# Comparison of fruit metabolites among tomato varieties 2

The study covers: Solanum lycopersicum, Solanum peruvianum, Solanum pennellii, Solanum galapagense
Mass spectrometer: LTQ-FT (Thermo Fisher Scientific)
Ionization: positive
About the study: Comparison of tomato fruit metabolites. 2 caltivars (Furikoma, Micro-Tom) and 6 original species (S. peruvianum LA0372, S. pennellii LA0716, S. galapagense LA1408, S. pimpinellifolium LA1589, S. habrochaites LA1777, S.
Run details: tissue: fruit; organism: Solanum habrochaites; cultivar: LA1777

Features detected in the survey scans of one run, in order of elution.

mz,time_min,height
610.305,51.15,6.5e3
381.036,51.18,2.7e4
553.597,51.18,1.3e4
742.524,51.18,1.0e4
1101.662,51.18,9.4e3
835.539,51.18,9.2e3
818.416,51.22,1.3e4
810.887,51.22,8.2e3
1103.706,51.25,8.8e3
553.264,51.34,8.5e3
249.206,51.37,1.3e4
1120.737,51.37,8.8e3
744.544,51.37,8.7e3
607.290,51.37,8.0e3
759.592,51.40,8.5e3
759.548,51.43,8.2e3
291.196,51.49,7.2e4
309.999,51.49,2.0e4
844.537,51.49,1.3e4
540.604,51.55,1.3e4
782.552,51.58,3.8e4
266.233,51.58,1.8e4
607.293,51.61,1.5e4
472.307,51.64,1.8e4
810.380,51.64,7.9e3
1103.706,51.67,1.2e4
1118.687,51.67,1.0e4
1126.690,51.69,8.4e3
469.348,51.69,7.5e3
236.185,51.75,8.4e4
235.176,51.81,9.9e3
615.501,51.90,1.5e4
424.331,51.90,6.6e3
1142.669,51.92,5.2e3
308.001,51.95,3.7e4
416.318,51.95,3.2e4
744.558,51.95,1.4e4
380.042,51.95,1.3e4
378.052,51.95,9.5e3
378.020,51.95,8.2e3
